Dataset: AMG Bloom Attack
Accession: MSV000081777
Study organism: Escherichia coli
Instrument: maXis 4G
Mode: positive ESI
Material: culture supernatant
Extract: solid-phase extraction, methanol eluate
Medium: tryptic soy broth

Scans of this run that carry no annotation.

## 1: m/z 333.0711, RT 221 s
263.0212=5
221.0449=9
220.0371=100
187.9857=9
174.0513=54
120.0279=6
119.0160=5
118.0128=8
117.0176=6
86.0574=19

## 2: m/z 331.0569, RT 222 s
329.0842=5
286.0751=5
285.0691=10
252.8886=5
206.0078=4
205.0067=49
188.9901=15
187.9885=100
176.9111=16
174.9173=15
169.9851=4
160.0199=4
159.0212=41
145.9963=25
143.0098=4
132.0209=12
130.0063=9
118.0113=13
117.0027=6
98.9391=82

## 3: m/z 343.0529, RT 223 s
343.0530=100
300.2382=7
296.9815=6
257.0128=8
250.8932=6
229.0526=8
225.9692=6
223.0176=9
222.0172=28
209.0046=7
208.0049=43
197.0165=7
195.0228=7
172.0036=7
162.0154=9
149.0108=16
148.0100=95
143.9812=6
110.0218=11
107.9952=6
98.0186=7
93.9886=11

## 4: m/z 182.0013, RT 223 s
181.9992=100
166.9667=19
165.0319=16
163.9992=42
155.0440=17
153.0695=71
153.0244=27
148.9467=15
147.1579=24
147.0295=24
138.0063=38
137.0107=15
136.0396=18
135.0306=16
133.9863=18
126.9619=14
120.0308=14
117.9088=15
110.0220=19
105.0210=15
100.0251=16
86.0329=20

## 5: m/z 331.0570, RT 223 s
329.0924=7
329.0346=7
316.0170=6
309.0097=7
285.0677=6
252.8960=7
206.0123=12
205.0070=51
187.9878=67
176.9157=14
174.9197=10
169.9833=7
167.0115=6
159.9960=7
159.0200=23
145.9937=22
144.0143=7
142.0012=8
136.0508=11
131.0109=15
130.0075=32
98.9398=100

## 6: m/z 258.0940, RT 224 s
212.1089=7
133.0468=10
132.0435=100
127.0553=21
86.0578=74

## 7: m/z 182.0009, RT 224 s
182.0024=100
168.9839=12
167.0025=10
166.9606=10
164.0023=12
157.0761=9
156.0144=12
155.0752=11
155.0498=18
153.0720=39
139.9257=9
137.9976=14
136.9982=14
127.0658=12
124.0423=11
123.0372=19
121.0249=18
108.0193=12
99.0119=9
85.0362=9
82.0282=10
79.0151=10

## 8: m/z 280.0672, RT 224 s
280.0664=100
262.9905=4
261.0475=6
252.9770=6
250.9561=4
232.9650=4
232.0279=5
220.9918=3
217.0150=6
201.9916=4
194.8813=5
189.9939=4
184.0164=4
172.0256=4
169.9773=5
168.0654=4
168.0377=3
154.0091=10
132.0219=5
128.0042=4
86.0577=5
84.0413=3

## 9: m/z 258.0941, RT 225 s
212.1090=4
133.0456=4
132.0436=100
127.0555=17
86.0580=68

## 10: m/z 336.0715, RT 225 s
183.0045=6
182.0020=100
164.9824=34
155.0737=7
146.9809=4
136.0158=58
122.9907=8
118.9979=7
95.0415=4
85.0627=6

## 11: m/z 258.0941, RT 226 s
212.1137=5
133.0451=7
132.0434=100
127.0562=17
109.0545=4
87.0592=5
86.0580=69

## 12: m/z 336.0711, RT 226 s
183.0051=14
182.0017=100
164.9823=38
155.0753=10
146.9797=7
137.0185=6
136.0160=88
122.9892=14
118.9971=10
91.0152=4

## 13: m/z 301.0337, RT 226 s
279.9998=7
276.0861=11
264.9846=6
258.8981=5
258.7527=7
255.0365=6
254.0624=11
212.0022=6
198.8728=6
198.0395=6
188.0330=5
187.9867=6
186.9991=11
172.0397=5
151.0476=6
149.9928=20
135.0573=6
114.0101=7
113.0095=100
108.0391=5
104.0091=27
90.9323=7

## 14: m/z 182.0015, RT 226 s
181.9997=100
168.9851=18
165.0017=12
164.9830=21
156.0655=17
155.0496=32
153.0779=20
147.0189=13
139.0263=22
138.0672=10
138.0081=13
136.0011=10
127.0676=25
122.9845=10
122.0238=16
118.8871=10
114.0377=10
112.0127=10
99.9832=12
98.9386=18
97.0325=10
94.9334=12

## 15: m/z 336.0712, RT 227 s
247.0329=5
244.0236=6
184.8995=4
183.0045=7
182.0021=100
164.9820=26
155.0763=6
146.9816=4
137.0188=12
136.0163=56
122.9875=7
118.9980=10
95.0418=5
81.0335=7

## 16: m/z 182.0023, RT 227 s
182.0018=100
167.0436=11
166.0511=12
166.0308=9
165.0295=10
155.0483=19
153.9989=17
153.0709=62
153.0347=20
147.0053=14
145.9941=12
140.0088=10
138.0064=12
133.0181=11
126.9630=15
125.0161=13
121.0230=17
104.9693=15
99.9052=12
91.0182=14
85.0637=9
84.0053=12

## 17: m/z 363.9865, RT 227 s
363.9872=27
362.0260=7
337.0096=8
336.0060=55
331.9940=8
320.9823=8
315.0160=7
260.9680=7
247.9823=19
246.9806=79
242.9752=12
231.9724=7
219.9971=25
218.9960=100
217.9944=17
205.9815=12
191.0243=7
189.9859=11
184.0902=7
164.9978=20
139.9993=8
116.0236=12

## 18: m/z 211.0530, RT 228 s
211.0521=100
194.0263=1
184.0714=2
183.0694=13
167.0818=1
166.0504=1
158.9203=1
156.0908=2
156.0100=1
154.0399=1
154.0069=7
148.9359=1
139.0693=1
138.0675=5
137.9955=1
132.0219=1
127.0319=1
125.0138=2
120.9301=1
114.0410=6
98.0152=4
86.0581=18

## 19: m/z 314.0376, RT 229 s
314.0376=100
290.8852=6
288.9722=9
274.9937=5
270.9686=25
251.9150=6
248.2442=5
242.9867=9
241.9749=7
225.0505=7
225.0193=7
214.9718=6
213.9767=5
206.0313=5
199.9781=6
187.9914=9
150.0345=5
139.9778=7
127.0566=5
110.0192=6
109.0536=7
98.0605=7

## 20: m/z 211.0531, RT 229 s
211.0528=100
201.0074=1
192.9942=1
184.0670=1
183.0700=6
156.0020=1
154.0068=3
153.0569=1
147.0294=1
140.0815=1
138.0680=2
111.0674=1
98.0177=7
86.0583=17

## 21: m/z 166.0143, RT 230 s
166.0146=25
162.1652=15
161.9388=17
156.9465=16
152.0294=15
147.0255=23
146.9760=14
139.0628=23
138.9274=14
135.0347=17
133.0179=28
123.0336=18
122.0287=20
121.0244=26
120.0297=100
119.0092=16
118.9612=20
113.9755=21
107.0001=16
103.0090=15
85.0196=21
84.9230=40

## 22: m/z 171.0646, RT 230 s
171.0653=22
168.9838=15
161.0132=12
154.0640=16
153.0592=49
149.9404=12
137.9718=10
136.0587=15
135.0581=100
133.9330=9
129.0027=10
112.0602=11
112.0331=10
111.0664=15
111.0332=9
109.0485=19
107.0367=15
97.0190=16
95.0441=25
93.0247=12
83.0460=8
81.0368=11

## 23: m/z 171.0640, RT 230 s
171.0658=12
154.0666=15
153.0635=100
149.9471=16
147.9485=10
147.0500=11
143.9370=12
142.9244=14
136.0639=11
135.0583=87
123.0082=10
122.0074=12
117.9563=14
111.0680=37
110.0525=10
103.9625=13
102.9842=10
101.0143=17
99.8907=14
98.0522=13
97.0223=20
91.0158=12

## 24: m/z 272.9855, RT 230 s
266.9885=4
259.0274=5
254.9828=5
251.0447=5
246.0042=9
245.0019=100
243.9882=7
242.9890=12
240.9739=4
231.0028=5
229.9942=5
228.9912=6
227.9844=6
218.0014=16
216.9959=30
215.9872=6
212.0725=7
210.0343=4
152.0005=6
117.0033=5
86.0587=4
82.9435=5

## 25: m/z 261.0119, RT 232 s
261.0115=100
244.0556=8
241.9189=8
241.0181=11
234.0777=7
219.0164=8
211.0474=9
202.9977=8
201.0089=10
195.9956=8
153.0042=8
146.0114=7
136.0179=31
134.0009=10
131.0521=8
122.0080=9
118.9915=10
111.0701=9
106.9963=15
102.0102=8
98.0156=10
84.9233=8

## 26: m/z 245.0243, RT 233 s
245.0228=97
222.9239=11
198.0393=100
183.0216=12
180.8815=10
170.0252=23
166.9537=11
166.9061=11
158.9287=14
156.0173=26
154.9980=12
154.0063=48
144.0118=53
143.0130=23
128.0008=15
124.0396=11
121.0315=13
120.0264=100
117.0063=14
98.0181=22
85.0284=13
81.0342=11

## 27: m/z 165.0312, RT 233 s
165.0315=100
148.9989=7
146.9803=17
143.9315=6
140.0017=7
139.0624=11
139.0235=12
137.0509=9
135.0307=10
130.9302=8
123.0418=14
123.0284=13
122.0260=11
120.0176=16
118.0144=6
110.9927=15
110.0055=14
98.0527=9
84.9222=24

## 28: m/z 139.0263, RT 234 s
139.0263=100
122.0263=3
121.0248=24
111.0367=3
109.0283=13
109.0008=2
106.0069=2
95.0156=1
93.0139=3

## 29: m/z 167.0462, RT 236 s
167.0472=100
161.9382=5
156.8000=8
153.9974=11
149.0459=20
148.0117=9
143.9339=8
139.0615=16
138.0513=6
137.0009=7
125.9320=11
124.0286=10
121.0273=11
120.0297=16
109.0171=6
106.9973=8
102.9162=7
98.9993=10
84.9218=20

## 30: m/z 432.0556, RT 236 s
415.0359=9
299.9822=6
281.0152=8
147.0021=7
135.0227=36
128.9986=10
120.0387=9
119.0340=100
107.0384=11

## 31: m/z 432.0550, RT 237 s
415.0359=12
299.9857=13
281.0195=11
232.9749=8
147.0027=5
135.0225=44
128.9973=4
120.0358=6
119.0343=100
107.0384=11

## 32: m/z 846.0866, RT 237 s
438.0111=13
437.0083=100
434.0036=6
432.0565=5
416.0396=12
415.0362=42
281.0198=5
135.0227=15
119.0343=30

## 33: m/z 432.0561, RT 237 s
416.0408=4
415.0361=7
299.9860=7
281.0226=10
232.9765=6
147.0013=6
135.0227=42
128.9980=5
120.0359=7
119.0341=100
107.0393=7

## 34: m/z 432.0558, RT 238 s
415.0351=8
299.9843=6
281.0158=9
136.0251=6
135.0234=37
129.0009=6
120.0360=6
119.0340=100
110.9966=5
107.0394=13

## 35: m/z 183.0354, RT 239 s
183.0355=100
179.9422=9
163.9943=29
161.8736=8
159.9845=15
157.0630=16
156.0844=8
156.0046=10
155.0772=10
155.0541=43
147.0062=10
145.9962=8
140.0119=18
139.0260=8
135.9640=8
127.0654=8
123.0377=12
114.0458=14
109.0693=12
86.0623=19
84.9214=18
84.0415=9

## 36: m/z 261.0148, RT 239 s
261.0128=100
259.0331=8
253.0177=9
250.0229=10
248.9994=8
245.0556=12
241.0176=10
239.9798=10
219.0119=24
213.8863=8
201.9810=8
187.9889=9
156.0167=10
156.0000=11
155.9644=13
155.0174=18
147.0510=9
144.0189=32
137.0190=15
136.0194=30
121.0064=8
108.0050=9

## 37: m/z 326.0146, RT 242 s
326.0138=66
324.0159=7
302.9860=11
296.9128=8
285.1571=7
281.0276=20
280.0264=100
274.0015=6
251.0295=8
244.0271=12
239.9822=7
229.0134=9
212.9778=23
211.0678=7
211.0463=7
194.9712=6
184.9923=83
166.9899=42
143.0096=6
139.9903=14
132.0438=7
114.9928=12

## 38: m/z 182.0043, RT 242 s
182.0057=100
180.0437=8
166.9519=9
165.9969=9
165.0066=11
164.0004=8
159.9854=11
159.0187=10
156.0739=7
156.0514=13
155.0479=10
153.0761=73
153.0454=11
152.9910=8
139.0059=7
134.0148=13
127.0691=9
111.9920=7
111.0489=10
106.8969=8
87.0180=10
81.0105=11

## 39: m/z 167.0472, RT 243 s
167.0465=100
161.9373=9
153.1725=14
149.0476=7
149.0063=6
140.0702=8
139.0650=28
138.0604=5
138.0079=8
137.0445=8
134.0296=7
133.0280=12
126.9874=8
109.0584=8
102.9278=4
97.9145=6
84.9215=40

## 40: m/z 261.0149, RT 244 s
261.0154=100
254.0224=15
252.9698=13
246.9519=16
246.0062=23
245.0051=29
233.0271=17
218.9999=12
218.0020=12
216.0050=13
211.0602=14
207.9897=13
197.9741=14
174.0486=12
162.9964=11
155.0019=21
146.9775=12
143.0040=14
137.9976=20
136.0136=27
107.0006=20
98.0206=19

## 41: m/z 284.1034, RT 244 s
268.9978=6
251.0986=7
236.0650=4
212.8325=7
186.0551=4
183.0404=4
166.0479=4
143.0022=4
136.0587=4
135.0606=18
133.0494=8
132.0455=100
130.0031=5
111.0296=5
107.0416=8
105.0277=4
93.0307=7
87.0630=7
86.0593=67
84.0505=4
83.0482=8

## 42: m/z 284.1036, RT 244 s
238.1185=5
135.0601=16
133.0496=8
132.0458=100
107.0388=5
97.0232=5
93.0310=5
86.0590=77

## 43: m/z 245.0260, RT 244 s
245.0251=100
217.0435=18
200.0242=8
190.0883=6
187.9921=20
181.0182=8
155.0127=13
154.9547=10
154.0081=10
148.0139=13
139.8235=10
132.0452=18
130.9799=7
130.0083=6
124.0451=17
121.0355=23
121.0085=10
120.0318=46
115.9998=9
110.0215=10
103.0094=20
98.0205=12

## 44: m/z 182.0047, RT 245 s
182.0068=100
167.0308=10
165.0357=33
164.0005=10
159.8978=6
158.9073=6
156.0015=16
155.0877=7
155.0613=6
153.0748=37
144.9869=7
140.0060=8
138.0286=6
137.0243=6
133.0296=10
132.0128=6
127.0666=8
125.0380=9
123.0362=15
116.0165=6
99.0187=8
98.9447=11

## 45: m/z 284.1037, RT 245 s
271.0030=9
255.0493=7
239.0693=6
238.1153=11
225.9452=5
214.9773=6
199.0008=6
195.0217=7
165.9391=8
156.0256=6
141.0344=8
135.0591=14
134.9883=14
133.0479=11
132.0453=100
116.0233=9
107.0438=9
87.0631=13
86.0576=43
84.9240=7
81.0305=6
80.0219=8

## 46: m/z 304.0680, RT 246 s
259.0168=4
257.0924=5
256.0839=19
245.0343=5
174.0236=5
155.0774=10
151.9904=5
150.9940=7
149.9947=100
132.9742=25
120.0132=6
104.0074=50
95.0452=10
85.0642=8

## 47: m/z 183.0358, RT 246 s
183.0350=100
171.0006=19
168.9903=23
166.9530=12
166.0251=33
165.0239=42
164.9952=22
164.0022=26
156.0735=14
156.0551=24
155.0527=84
153.9859=21
147.0065=21
141.8954=14
139.0275=21
136.0351=16
125.0189=21
122.9822=12
117.0013=14
113.0591=12
86.0544=18
84.9226=21

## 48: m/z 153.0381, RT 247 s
153.0391=100
135.0336=45
134.9993=7
134.8842=5
124.0440=14
123.0402=50
122.0285=5
111.0119=17
110.0325=7

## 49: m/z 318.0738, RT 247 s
167.0169=6
166.0177=91
135.0593=13
121.0330=5
120.0305=100
103.0114=5
93.0300=7

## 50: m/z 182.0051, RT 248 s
182.0044=100
180.1280=9
168.9919=15
164.0026=48
156.1199=15
156.0717=14
155.0524=44
154.0722=18
153.0739=30
153.0395=18
140.9812=12
137.9963=9
136.8960=11
135.0226=16
129.9978=10
127.0735=15
123.0502=11
121.0241=8
118.9951=10
97.0335=16
85.0306=10
81.0354=9

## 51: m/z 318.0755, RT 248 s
292.9159=4
272.0890=6
211.0642=4
183.9870=4
178.0394=4
167.0207=9
166.0172=100
165.9104=4
153.9996=4
135.0618=17
121.0345=14
120.0304=80
113.0075=6
93.0124=5
86.0593=4

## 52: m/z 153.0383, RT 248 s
153.0381=100
135.0328=44
134.0067=9
130.9733=7
130.9470=5
123.0408=26
122.0331=27
117.0089=8
111.0617=7
111.0342=7
110.0391=6
110.0001=6
84.9242=6

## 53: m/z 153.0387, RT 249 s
153.0398=100
139.9426=2
135.0334=25
123.0399=21
122.0324=4
110.0184=7
96.0036=4
94.9710=4
93.0334=5

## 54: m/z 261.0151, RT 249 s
261.0172=100
251.8489=9
249.0094=9
245.0068=11
238.9445=10
233.9778=8
230.9906=9
216.9919=14
215.0348=9
173.9710=12
172.0025=11
171.0302=10
162.0043=14
161.0061=8
155.0142=28
144.0150=58
138.0096=9
137.0233=11
136.0179=17
100.0338=13
98.0194=42
91.0149=9

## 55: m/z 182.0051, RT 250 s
182.0057=100
167.9905=6
164.0037=18
159.9829=7
159.8880=6
155.0498=24
154.9755=7
154.0749=7
153.0749=46
153.0434=8
152.0368=14
147.0313=9
138.0353=8
133.0190=6
128.0735=8
127.0658=6
122.0084=8
116.9488=6
113.0042=6
97.0361=7
86.0604=6
84.9237=7

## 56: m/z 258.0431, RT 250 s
258.0430=100
243.0197=2
218.0019=1
214.0638=1
213.0595=2
212.0551=20
202.0030=2
170.0249=6
169.0186=1
168.0149=2
157.0194=2
156.0166=26
153.9992=1
152.0020=2
144.0203=12
143.0137=11
132.0494=1
128.0116=2
115.0050=3

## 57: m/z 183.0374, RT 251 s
183.0375=100
168.9884=16
163.9934=17
157.0731=14
157.0107=15
155.9995=15
155.0566=47
143.0040=23
140.0066=23
139.0282=13
127.0724=12
127.0032=12
123.0393=22
119.0047=14
110.9981=33
101.9048=19
99.0207=21
98.0577=15
97.0437=13
92.9104=21
84.0436=16
82.0246=24

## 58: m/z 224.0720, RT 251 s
224.0728=100
207.9735=7
199.9377=8
199.0095=8
197.0542=9
195.0086=13
190.9075=6
183.0476=23
182.0417=47
166.0498=11
158.8325=9
155.9117=9
155.0051=11
136.0589=11
135.0257=11
130.0131=11
125.9995=11
122.0559=14
117.9254=9
80.0144=20

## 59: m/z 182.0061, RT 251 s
182.0092=100
177.9044=11
168.9864=52
165.0335=19
164.9371=14
163.9980=22
159.9837=19
156.0615=14
155.0535=46
153.0717=50
141.8973=10
140.0112=14
138.0178=10
136.0205=11
134.0264=17
133.0186=22
132.9916=16
127.0704=22
123.0399=11
123.0129=10
104.0026=12
85.0179=13

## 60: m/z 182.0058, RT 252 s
182.0047=100
168.0004=9
166.0314=7
165.0376=9
164.0032=14
159.9839=11
155.0546=16
155.0300=7
153.0728=8
148.0130=10
139.0141=15
138.9987=12
135.0348=15
131.9171=9
127.0671=11
123.0424=7
123.0263=12
122.0327=7
119.9917=13
101.9091=7
98.9421=8
85.0384=8

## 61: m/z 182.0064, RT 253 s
182.0069=100
179.0407=7
168.0472=11
165.0351=11
164.0038=39
163.0193=9
159.9378=9
158.9032=8
155.0603=33
154.0765=8
153.0761=43
151.0214=7
147.0345=10
139.9754=11
139.0301=7
130.9161=9
128.0737=14
127.0684=23
123.0389=24
108.9056=7
103.0066=9
85.0386=14

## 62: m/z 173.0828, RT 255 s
173.0833=100
153.0748=8
149.9511=6
149.0628=5
135.0612=6
128.0849=6
117.0410=18
111.0688=6
110.1110=7
107.0398=6
103.0334=41
99.0375=5
97.0611=7
97.0247=5
94.9723=6
93.0322=5
89.0232=61
85.0683=9
83.0519=7
83.0288=5
81.0344=12
75.0128=20

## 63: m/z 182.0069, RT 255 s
182.0057=100
165.0294=7
164.0036=26
163.0199=19
162.9961=9
159.8914=7
155.0497=17
153.0735=25
150.9591=12
148.0085=10
141.9007=7
140.0139=21
138.9929=17
137.0212=14
135.0348=11
127.0685=8
122.0369=10
112.9910=9
109.0257=9
85.0411=7
